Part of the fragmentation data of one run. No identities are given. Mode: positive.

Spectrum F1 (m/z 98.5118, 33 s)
very strong, 50-100%: [87.0039]
strong, 15-50%: [78.9976; 86.0068; 88.0225; 90.9539; 90.9887]

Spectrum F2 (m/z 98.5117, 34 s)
very strong, 50-100%: [87.0047]
strong, 15-50%: [78.0024; 96.0091]
medium, 4-15%: [74.9763]

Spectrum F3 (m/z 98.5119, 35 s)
very strong, 50-100%: [77.9983; 86.0048; 87.0011; 88.0228]
strong, 15-50%: [88.9523; 96.0092]

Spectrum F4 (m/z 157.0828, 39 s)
very strong, 50-100%: [157.0822]
strong, 15-50%: [106.9894; 116.9760; 124.9745; 128.9509; 130.9590]
medium, 4-15%: [90.9766; 97.0649; 99.0474; 120.9647; 122.9639; 124.9992; 125.9835; 133.9505; 133.9793; 134.9833; 137.0349; 140.9680; 142.9882; 143.0214; 147.0000; 153.9562]

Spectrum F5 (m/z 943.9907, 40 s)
very strong, 50-100%: [943.9888]
medium, 4-15%: [290.9455; 379.4090; 388.8808; 417.3284; 486.1540; 500.8625; 541.3159; 573.9399; 625.7227; 636.0676; 663.7445; 777.7160; 790.8251; 798.7025; 826.7681; 880.4540; 903.9811]
weak, 0-4%: [229.9173; 548.8589; 694.7665; 870.7817; 936.6520]

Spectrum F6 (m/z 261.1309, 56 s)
very strong, 50-100%: [261.1318]
strong, 15-50%: [202.1653; 239.9408]
medium, 4-15%: [127.0006; 143.9950; 167.1131; 169.0753; 171.0619; 179.0740; 184.1043; 201.0942; 214.9292; 216.8995; 219.1126; 223.0495; 227.1524; 236.9367; 254.9565]

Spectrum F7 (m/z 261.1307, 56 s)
very strong, 50-100%: [261.1310]
strong, 15-50%: [219.1134]
medium, 4-15%: [74.9552; 127.8970; 143.8805; 158.9621; 169.9701; 183.1178; 195.0284; 197.1158; 199.0610; 200.8954; 214.9086; 219.9415; 221.9815; 243.0223; 246.0280; 256.9512]

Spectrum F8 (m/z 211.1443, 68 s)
very strong, 50-100%: [211.1468]
strong, 15-50%: [86.0952; 138.1277]
medium, 4-15%: [84.9583; 85.0983; 99.0626; 113.0701; 117.9349; 138.9593; 143.9938; 153.0912; 164.0244; 166.0147; 166.9482; 167.1567; 184.1302]

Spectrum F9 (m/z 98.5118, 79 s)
very strong, 50-100%: [87.0047]
strong, 15-50%: [96.0089; 96.1299]
medium, 4-15%: [90.9420]

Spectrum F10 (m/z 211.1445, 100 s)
very strong, 50-100%: [211.1458]
medium, 4-15%: [82.0249; 86.0939; 97.9880; 113.0707; 114.0904; 121.0990; 138.1264; 151.9765; 154.0827; 158.0603; 179.0255; 183.1487; 186.9854]
weak, 0-4%: [146.9358]

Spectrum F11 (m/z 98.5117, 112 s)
very strong, 50-100%: [87.0046]
strong, 15-50%: [96.0098]
medium, 4-15%: [88.0156; 97.0100]

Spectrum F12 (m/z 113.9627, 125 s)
very strong, 50-100%: [90.9473; 113.9632]
strong, 15-50%: [83.9936; 108.9633]
medium, 4-15%: [79.0514; 84.9606; 85.0720; 95.0495; 100.9361; 104.0028; 104.1195; 105.0284]

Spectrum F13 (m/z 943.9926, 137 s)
very strong, 50-100%: [943.9993]
medium, 4-15%: [142.9295; 197.0973; 266.9936; 305.0947; 391.7495; 410.0046; 507.9198; 563.7899; 572.6711; 579.9123; 597.6093; 671.2242; 697.9571; 707.8668; 717.9106; 733.6362; 747.4700; 770.7308; 792.3643; 807.7165; 814.7733; 938.7642]

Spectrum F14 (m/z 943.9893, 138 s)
very strong, 50-100%: [943.9915]
medium, 4-15%: [249.1127; 253.1034; 267.1212; 277.9775; 291.1780; 293.1292; 297.8232; 311.0471; 319.9333; 403.0096; 403.1156; 411.0261; 445.7516; 493.0093; 536.8528; 561.7589; 582.8076; 584.7952; 624.9691; 634.5979; 653.8435; 657.9611; 662.6568; 684.7324; 687.7510; 703.5568; 709.3270; 729.3705; 748.7177; 788.8214; 880.6829; 883.4373; 909.8811]
weak, 0-4%: [612.7034]

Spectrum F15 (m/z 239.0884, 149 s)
very strong, 50-100%: [239.0880]
medium, 4-15%: [110.1119; 116.9657; 126.0438; 148.0104; 157.0961; 172.0939; 181.0594; 186.0900; 196.0270; 199.9899; 211.1372; 224.0424]

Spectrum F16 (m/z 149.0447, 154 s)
very strong, 50-100%: [149.0459]
strong, 15-50%: [91.0554; 133.0141; 134.0186]
medium, 4-15%: [100.0390; 103.0059; 110.0674; 121.0305; 125.9400; 129.9968; 130.0205; 130.9851; 132.0062]

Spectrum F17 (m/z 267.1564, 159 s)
very strong, 50-100%: [267.1550]
medium, 4-15%: [110.9987; 111.0764; 115.0757; 119.0844; 124.0158; 149.0103; 168.9481; 171.1289; 172.9895; 180.9991; 181.9351; 186.0180; 193.9885; 209.0793; 209.1172; 209.7868; 210.2155; 212.9294; 222.8486; 223.1144]

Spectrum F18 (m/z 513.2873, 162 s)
very strong, 50-100%: [245.1134]
strong, 15-50%: [171.1471]
medium, 4-15%: [84.0424; 120.0769; 126.0551; 143.1574; 149.0606; 170.1162; 181.1001; 184.1493; 195.1126; 200.1399; 227.1016; 231.9515; 246.1169; 247.1425; 265.9492; 268.9069; 292.1649; 299.1130; 321.1308; 331.1345; 333.0797; 343.1538; 347.3307; 347.9875; 354.9206; 355.1501; 384.9253; 386.2388; 388.0352; 413.9358; 445.0115; 455.2655; 456.2546; 472.2985]

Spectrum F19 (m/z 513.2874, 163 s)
very strong, 50-100%: [245.1170]
strong, 15-50%: [171.1509; 199.1410; 227.1017; 274.8962; 343.1785]
medium, 4-15%: [95.0472; 97.0261; 97.9901; 102.0680; 102.9493; 140.9996; 207.9757; 240.9481; 253.9702; 256.7996; 258.1226; 292.1663; 304.8612; 317.0882; 319.1920; 329.0406; 336.0484; 338.9048; 341.2405; 384.9288; 397.2556; 399.9596; 422.8942; 444.8929; 449.4824; 453.2332; 455.2668; 457.2964; 469.0061; 474.0622]

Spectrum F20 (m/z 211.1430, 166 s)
very strong, 50-100%: [211.1403]
medium, 4-15%: [84.9573; 86.0959; 86.9555; 95.0819; 96.0500; 98.0601; 105.0338; 112.9906; 125.9824; 126.0968; 131.0073; 134.9874; 149.0547; 149.9376; 150.9710; 151.0180; 151.0421; 151.0775; 153.0116; 157.0154; 167.0191; 177.0924; 188.9660; 209.1251]

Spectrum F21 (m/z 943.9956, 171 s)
very strong, 50-100%: [943.9980]
medium, 4-15%: [121.0381; 124.1170; 141.1038; 159.0785; 196.1427; 215.0798; 223.1099; 293.1534; 323.0699; 335.0653; 362.0633; 429.0246; 430.7828; 430.8704; 495.9301; 504.8662; 505.7924; 558.7500; 559.0759; 613.3110; 652.8672; 680.3900; 688.1668; 707.8268; 710.8099; 720.6818; 734.8052; 744.7749; 748.3107; 759.3730; 886.2894; 901.3589; 941.4653]
weak, 0-4%: [332.0398; 408.8612]

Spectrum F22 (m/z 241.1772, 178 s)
very strong, 50-100%: [241.1759]
medium, 4-15%: [102.9483; 107.0863; 109.0633; 112.9908; 113.0616; 137.0897; 148.0876; 163.9769; 195.0303; 197.1203; 198.9946; 207.9264; 215.9442; 224.9347]

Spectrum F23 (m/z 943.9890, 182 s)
very strong, 50-100%: [943.9954]
strong, 15-50%: [251.0804]
medium, 4-15%: [87.9771; 177.0560; 207.0365; 220.9250; 256.8799; 282.0689; 283.1298; 300.1350; 328.8319; 336.9025; 391.1602; 414.2051; 479.7831; 481.7249; 491.0991; 516.4885; 521.4525; 526.3214; 530.7759; 539.7217; 564.7678; 586.8121; 617.3087; 674.9196; 693.8106; 732.7123; 761.0521; 769.9275; 772.8548; 792.0057; 828.9449; 858.7360; 862.0538; 898.9856]

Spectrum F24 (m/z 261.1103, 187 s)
very strong, 50-100%: [261.1105]
medium, 4-15%: [137.1038; 152.9514; 166.0103; 177.9061; 184.8341; 220.0042; 227.0707]

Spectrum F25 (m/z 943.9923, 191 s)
very strong, 50-100%: [943.9960]
medium, 4-15%: [152.0581; 160.9412; 163.0712; 169.0452; 241.1112; 261.1526; 372.8155; 393.0339; 393.3886; 396.4297; 439.9338; 470.9802; 477.2258; 483.1791; 484.1377; 542.9183; 559.2813; 570.2936; 605.7248; 623.9205; 631.9006; 647.4709; 649.0284; 663.2270; 682.7820; 694.5977; 700.0402; 759.0675; 759.6266; 775.2815; 777.4436; 781.0051; 787.8169; 818.9738; 823.5976]

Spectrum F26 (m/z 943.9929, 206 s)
very strong, 50-100%: [943.9908]
strong, 15-50%: [793.6816]
medium, 4-15%: [82.0258; 168.0401; 252.1461; 281.1295; 286.9808; 323.1432; 338.8436; 341.9760; 355.8901; 360.0242; 392.7419; 408.8720; 439.0306; 439.1577; 465.7662; 517.7482; 551.8514; 568.8525; 599.2348; 641.7170; 644.7328; 661.4140; 665.7477; 697.7008; 705.9900; 715.8739; 760.9536; 772.9484; 774.5996; 779.6799; 814.5109; 818.5187; 853.0021; 899.0711]

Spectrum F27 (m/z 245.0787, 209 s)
very strong, 50-100%: [245.0811]
strong, 15-50%: [120.0810]
medium, 4-15%: [123.1178; 151.0266; 154.0797; 159.0057; 221.0698]
weak, 0-4%: [201.9583; 202.9802; 224.0222]

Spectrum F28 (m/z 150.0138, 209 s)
very strong, 50-100%: [121.0274]
strong, 15-50%: [80.0265; 80.0493; 118.9812; 121.0921; 122.0363; 129.9940; 131.9988; 146.0368]

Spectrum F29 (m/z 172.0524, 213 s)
very strong, 50-100%: [130.0107]
strong, 15-50%: [102.9921; 113.9967; 121.0052; 133.0129; 143.0194; 144.0267; 149.0267; 150.0192; 151.0184; 153.0315]
medium, 4-15%: [84.9940; 93.9853; 97.9905; 106.9938; 126.9930; 129.9872; 130.0930; 131.9326; 135.0171; 139.0149; 163.0053; 167.0445; 169.9546]

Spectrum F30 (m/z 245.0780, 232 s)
very strong, 50-100%: [245.0796]
strong, 15-50%: [120.0810]
medium, 4-15%: [101.9479; 105.0689; 134.0859; 149.0096; 160.0886; 166.1313; 166.9676; 184.9037; 187.0394; 197.0099; 199.0244; 200.9678]

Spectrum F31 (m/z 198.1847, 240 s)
very strong, 50-100%: [198.1851]
medium, 4-15%: [91.9581; 98.0615; 113.0656; 114.9812; 126.1166; 141.1431; 151.0747; 153.0672; 159.0472; 168.0724; 169.1329; 172.0361; 174.9691; 181.0379; 186.0552; 192.9838]
weak, 0-4%: [140.0292; 151.9748; 155.1431; 175.9715; 179.1396]

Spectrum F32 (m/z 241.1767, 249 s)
very strong, 50-100%: [241.1774]
medium, 4-15%: [97.1017; 134.0659; 138.0776; 181.0840; 199.0186; 200.1094; 204.1789; 207.0450; 217.1005; 226.0449]
weak, 0-4%: [225.0490]

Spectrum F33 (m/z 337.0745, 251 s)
very strong, 50-100%: [337.0756]
medium, 4-15%: [99.9882; 149.0261; 196.9767; 212.9290; 218.0276; 242.9977; 260.9662; 265.1511; 271.0476; 275.1202; 278.9553; 299.1532; 333.0480; 335.0216; 335.1795; 335.2149]
weak, 0-4%: [123.0377; 163.1336; 203.9946; 206.9845; 240.0970; 257.8752; 265.0226; 269.9178; 276.9189; 312.9164; 317.2448; 331.1108; 331.2155; 334.3666]

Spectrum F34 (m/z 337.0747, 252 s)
very strong, 50-100%: [337.0728]
medium, 4-15%: [266.1420; 275.1057; 277.0784; 303.1531; 335.2130]
weak, 0-4%: [113.0593; 140.9938; 158.9981; 163.0606; 184.9897; 206.9895; 208.2360; 209.1295; 224.0585; 228.0389; 249.1009; 251.9708; 289.0629; 289.9769; 293.0155; 293.1374; 309.0321; 314.0985; 315.0538; 318.9178; 331.1151]

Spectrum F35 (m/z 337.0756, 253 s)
very strong, 50-100%: [337.0748]
medium, 4-15%: [99.9865; 140.9876; 294.1550; 299.0695; 302.0202]
weak, 0-4%: [186.9722; 194.9928; 226.0662; 226.9915; 234.9413; 239.0293; 257.0884; 263.1662; 279.1243; 290.0158; 291.1468; 294.8917; 302.0604; 333.0390; 333.0734; 335.0909]

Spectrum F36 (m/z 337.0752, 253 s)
very strong, 50-100%: [337.0747]
medium, 4-15%: [80.9475; 132.9613; 149.0165; 150.0606; 160.0342; 213.8991; 218.9521; 221.9303; 229.1156; 231.8411; 237.0398; 245.1365; 247.1230; 260.9570; 261.0192; 265.1317; 285.0264; 287.0786; 293.1372; 294.0081; 295.1656; 297.0181; 303.1440; 305.8256; 306.0923; 308.8546; 312.9163; 313.0552; 315.1352; 317.2105; 331.1185; 333.9629; 335.0229; 335.1914; 335.2195]

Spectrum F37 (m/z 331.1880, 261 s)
very strong, 50-100%: [331.1891]
strong, 15-50%: [276.1591]
medium, 4-15%: [329.2093]
weak, 0-4%: [80.9431; 146.0600; 149.0595; 186.8119; 196.0144; 207.8809; 220.1074; 223.0628; 226.9976; 229.1078; 231.0844; 242.0211; 243.0745; 260.0511; 260.1236; 263.0839; 286.0486; 289.1035; 296.9776; 307.0351; 312.1193; 329.0886]

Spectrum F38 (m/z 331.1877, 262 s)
very strong, 50-100%: [331.1877]
strong, 15-50%: [276.1607]
medium, 4-15%: [110.9747; 202.0995; 204.9824; 220.1009; 260.1240; 276.2327; 283.2660; 329.2086]
weak, 0-4%: [175.1554; 203.1295; 209.0483; 212.0602; 221.0359; 224.0318; 237.0060; 238.0648; 240.9490; 246.0105; 249.1879; 265.0115; 269.0531; 277.1685; 293.7431; 298.8810; 299.0641; 329.1745]

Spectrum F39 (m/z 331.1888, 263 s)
very strong, 50-100%: [331.1898]
strong, 15-50%: [276.1595]
medium, 4-15%: [167.0197; 197.1138; 202.1669; 203.0587; 231.0900; 232.1566; 237.9760; 260.1371; 261.1351; 262.9849; 273.9825; 282.0807; 286.0995; 301.0079; 309.0856; 322.1250]

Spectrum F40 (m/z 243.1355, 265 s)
very strong, 50-100%: [243.1361]
medium, 4-15%: [97.1057; 121.0974; 125.0582; 128.9842; 130.9988; 154.0795; 192.1630; 195.0326; 198.0510; 205.1182; 222.0148; 225.1580]
weak, 0-4%: [160.9839]

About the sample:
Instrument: maXis
Study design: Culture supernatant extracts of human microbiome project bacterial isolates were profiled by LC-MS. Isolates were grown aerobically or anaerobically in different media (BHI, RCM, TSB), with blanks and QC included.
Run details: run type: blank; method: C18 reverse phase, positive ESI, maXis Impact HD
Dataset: HMP cultures full set
Tags: bacteria, cultures, gut
